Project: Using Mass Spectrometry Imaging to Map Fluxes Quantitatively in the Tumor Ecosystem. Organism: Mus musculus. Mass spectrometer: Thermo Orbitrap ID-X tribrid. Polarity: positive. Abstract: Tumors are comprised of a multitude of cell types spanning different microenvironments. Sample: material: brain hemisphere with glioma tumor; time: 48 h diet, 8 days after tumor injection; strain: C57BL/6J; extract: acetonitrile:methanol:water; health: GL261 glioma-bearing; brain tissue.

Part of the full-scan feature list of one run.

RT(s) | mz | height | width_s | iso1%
307 | 116.077 | 1.0e4 | 10 | -
307 | 393.831 | 9.6e3 | 17 | -
307 | 86.060 | 9.4e3 | 13 | -
307 | 95.013 | 8.2e3 | 10 | -
307 | 362.121 | 7.3e3 | 10 | -
307 | 116.079 | 6.8e3 | 6 | -
307 | 116.061 | 6.0e3 | 6 | -
307 | 151.097 | 5.9e3 | 21 | -
307 | 244.072 | 4.9e3 | 8 | -
307 | 212.897 | 4.7e3 | 13 | -
307 | 98.060 | 4.5e3 | 13 | -
307 | 270.119 | 4.0e3 | 11 | -
307 | 112.076 | 3.6e3 | 54 | -
307 | 127.087 | 3.4e3 | 42 | -
307 | 123.092 | 3.4e3 | 15 | -
307 | 277.167 | 3.3e3 | 8 | -
307 | 159.113 | 3.2e3 | 23 | -
307 | 154.134 | 3.1e3 | 15 | -
307 | 203.183 | 3.1e3 | 40 | -
307 | 154.086 | 3.1e3 | 23 | -
309 | 253.078 | 7.8e4 | 10 | -
309 | 247.058 | 5.9e4 | 11 | 18
309 | 250.068 | 5.3e4 | 10 | 25
309 | 190.143 | 2.5e4 | 8 | -
309 | 275.060 | 2.3e4 | 11 | -
309 | 155.066 | 1.9e4 | 10 | -
309 | 272.050 | 1.7e4 | 11 | -
309 | 269.040 | 1.6e4 | 11 | -
309 | 100.076 | 1.5e4 | 50 | -
309 | 176.031 | 1.3e4 | 11 | -
309 | 90.091 | 1.1e4 | 11 | -
309 | 173.021 | 9.6e3 | 10 | -
309 | 88.076 | 6.4e3 | 21 | -
309 | 193.082 | 5.0e3 | 8 | -
310 | 156.070 | 1.5e4 | 8 | -
310 | 153.040 | 1.4e4 | 8 | -
310 | 276.138 | 1.2e4 | 8 | -
310 | 242.066 | 9.4e3 | 10 | -
310 | 147.084 | 8.6e3 | 10 | -
310 | 283.162 | 8.5e3 | 10 | -
310 | 245.076 | 7.7e3 | 8 | -
310 | 133.060 | 6.7e3 | 17 | -
310 | 282.158 | 6.5e3 | 8 | -
310 | 247.083 | 5.0e3 | 11 | -
310 | 75.010 | 4.6e3 | 17 | -
310 | 189.087 | 3.8e3 | 17 | -
312 | 284.094 | 2.1e4 | 8 | -
312 | 204.026 | 2.0e4 | 10 | -
312 | 132.102 | 9.7e3 | 8 | -
312 | 281.155 | 5.3e3 | 8 | -
314 | 155.067 | 5.3e4 | 8 | -
314 | 306.081 | 4.5e4 | 11 | -
314 | 190.144 | 4.4e4 | 8 | -
314 | 100.076 | 3.8e4 | 9 | 13
314 | 288.112 | 3.4e4 | 11 | -
314 | 287.109 | 3.0e4 | 10 | -
314 | 190.107 | 2.9e4 | 21 | -
314 | 153.058 | 2.3e4 | 8 | -
314 | 189.123 | 1.7e4 | 6 | -
314 | 95.060 | 1.5e4 | 32 | -
314 | 201.016 | 1.2e4 | 10 | -
314 | 292.126 | 1.2e4 | 8 | -
314 | 176.971 | 9.3e3 | 40 | -
314 | 282.003 | 8.7e3 | 8 | -
316 | 170.090 | 6.3e4 | 6 | -
316 | 123.055 | 3.9e4 | 24 | -
316 | 311.098 | 3.5e4 | 10 | 29
316 | 174.033 | 3.2e4 | 11 | -
316 | 103.038 | 3.1e4 | 15 | -
316 | 229.155 | 2.9e4 | 11 | -
316 | 134.081 | 1.5e4 | 10 | -
316 | 303.985 | 1.0e4 | 8 | -
316 | 148.060 | 9.2e3 | 8 | -
318 | 266.142 | 2.4e4 | 9 | -
318 | 138.091 | 2.4e4 | 28 | -
318 | 112.051 | 2.4e4 | 11 | -
318 | 130.159 | 2.0e4 | 11 | -
318 | 265.139 | 2.0e4 | 11 | -
318 | 84.081 | 1.6e4 | 11 | -
318 | 143.082 | 1.6e4 | 9 | -
318 | 146.092 | 9.8e3 | 9 | -
320 | 189.123 | 5.8e4 | 8 | -
320 | 191.130 | 5.6e4 | 9 | -
320 | 116.143 | 3.4e4 | 21 | -
320 | 85.028 | 3.3e4 | 13 | -
320 | 247.165 | 2.9e4 | 15 | -
320 | 264.135 | 1.9e4 | 8 | -
320 | 90.091 | 1.4e4 | 17 | -
322 | 162.103 | 4.5e4 | 11 | -
322 | 162.096 | 2.7e4 | 15 | -
322 | 162.731 | 1.8e4 | 9 | -
322 | 291.155 | 1.6e4 | 9 | -
324 | 162.100 | 4.6e4 | 7 | -
324 | 162.094 | 4.2e4 | 11 | -
324 | 162.089 | 2.7e4 | 13 | -
324 | 162.097 | 2.7e4 | 9 | -
324 | 172.116 | 1.7e4 | 51 | -
324 | 86.060 | 1.6e4 | 17 | -
324 | 162.076 | 1.6e4 | 15 | -
324 | 162.061 | 1.6e4 | 11 | -
324 | 121.064 | 1.6e4 | 11 | -
324 | 161.495 | 1.2e4 | 11 | -
326 | 102.128 | 8.1e4 | 87 | -
326 | 162.102 | 5.9e4 | 11 | -
326 | 356.141 | 5.4e4 | 13 | -
326 | 248.113 | 3.0e4 | 9 | -
326 | 363.155 | 2.8e4 | 6 | -
326 | 118.064 | 2.7e4 | 13 | -
326 | 103.054 | 2.2e4 | 13 | -
326 | 163.098 | 2.0e4 | 9 | -
326 | 288.203 | 2.0e4 | 11 | -
326 | 148.047 | 2.0e4 | 11 | -
326 | 106.052 | 1.9e4 | 26 | -
326 | 114.091 | 1.6e4 | 40 | -
326 | 103.075 | 1.4e4 | 24 | -
327 | 91.053 | 8.1e4 | 13 | -
327 | 165.052 | 7.6e4 | 11 | -
327 | 351.125 | 6.1e4 | 11 | -
327 | 494.197 | 4.3e4 | 9 | -
327 | 101.060 | 2.7e4 | 7 | -
327 | 158.154 | 2.5e4 | 41 | -
327 | 90.091 | 1.5e4 | 14 | -
327 | 251.123 | 1.4e4 | 7 | -
327 | 147.115 | 1.1e4 | 14 | -
329 | 295.113 | 5.7e4 | 11 | -
329 | 123.964 | 5.0e4 | 13 | -
329 | 87.044 | 3.6e4 | 13 | -
329 | 274.087 | 3.4e4 | 7 | -
329 | 314.085 | 3.3e4 | 13 | -
329 | 393.330 | 2.3e4 | 52 | -
329 | 103.956 | 2.2e4 | 22 | -
329 | 93.040 | 2.2e4 | 11 | -
329 | 321.150 | 1.6e4 | 7 | -
329 | 166.108 | 1.6e4 | 13 | -
329 | 249.116 | 1.4e4 | 11 | -
329 | 100.076 | 1.2e4 | 7 | -
331 | 116.071 | 3.7e4 | 14 | -
331 | 105.045 | 3.1e4 | 9 | -
331 | 148.060 | 2.9e4 | 7 | -
331 | 348.070 | 2.4e4 | 12 | -
331 | 327.123 | 2.0e4 | 7 | -
331 | 343.132 | 1.7e4 | 9 | -
331 | 144.102 | 1.7e4 | 9 | -
331 | 203.139 | 1.3e4 | 35 | -
331 | 341.125 | 1.2e4 | 14 | -
331 | 137.060 | 1.2e4 | 20 | -
331 | 334.101 | 8.1e3 | 9 | -
333 | 335.105 | 7.4e4 | 14 | 11
333 | 104.069 | 4.1e4 | 18 | -
333 | 176.092 | 3.6e4 | 5 | -
333 | 136.062 | 3.4e4 | 28 | -
333 | 105.954 | 1.4e4 | 9 | -
333 | 326.120 | 1.2e4 | 11 | -
333 | 761.589 | 9.3e3 | 16 | -
333 | 214.100 | 8.7e3 | 12 | -
333 | 235.909 | 7.9e3 | 13 | -
333 | 139.050 | 3.6e3 | 9 | -
335 | 123.964 | 6.5e4 | 11 | -
335 | 194.066 | 5.2e4 | 9 | -
335 | 383.039 | 3.8e4 | 9 | -
335 | 361.057 | 3.8e4 | 9 | -
335 | 190.107 | 3.3e4 | 31 | -
335 | 199.021 | 3.0e4 | 5 | -
335 | 375.054 | 2.7e4 | 11 | -
335 | 121.965 | 2.5e4 | 27 | -
335 | 276.999 | 2.3e4 | 9 | -
335 | 93.040 | 2.1e4 | 7 | -
335 | 237.911 | 1.7e4 | 9 | -
335 | 176.971 | 1.7e4 | 30 | -
335 | 373.038 | 1.6e4 | 9 | -
335 | 368.082 | 1.6e4 | 11 | -
335 | 132.102 | 1.5e4 | 25 | -
335 | 167.048 | 1.5e4 | 7 | -
335 | 263.003 | 1.5e4 | 9 | -
335 | 354.976 | 1.2e4 | 7 | -
335 | 351.056 | 1.2e4 | 7 | -
335 | 370.098 | 1.1e4 | 7 | -
335 | 192.050 | 1.1e4 | 9 | -
335 | 375.020 | 1.0e4 | 9 | -
335 | 453.994 | 1.0e4 | 13 | -
335 | 360.061 | 9.7e3 | 7 | -
335 | 461.017 | 9.7e3 | 9 | -
335 | 236.938 | 8.8e3 | 22 | -
335 | 95.013 | 8.3e3 | 9 | -
335 | 378.084 | 8.1e3 | 9 | -
335 | 195.123 | 7.7e3 | 14 | -
335 | 393.040 | 7.1e3 | 13 | -
335 | 324.846 | 7.0e3 | 7 | -
335 | 237.006 | 6.9e3 | 7 | -
335 | 381.073 | 5.4e3 | 7 | -
335 | 257.149 | 4.6e3 | 22 | -
335 | 128.071 | 4.3e3 | 15 | -
335 | 147.080 | 4.2e3 | 14 | -
335 | 80.024 | 4.1e3 | 24 | -
335 | 97.065 | 3.3e3 | 24 | -
336 | 234.077 | 7.4e4 | 29 | -
336 | 308.091 | 5.7e4 | 28 | 14
336 | 211.088 | 5.3e4 | 11 | -
336 | 380.973 | 4.8e4 | 11 | -
336 | 176.092 | 4.3e4 | 7 | -
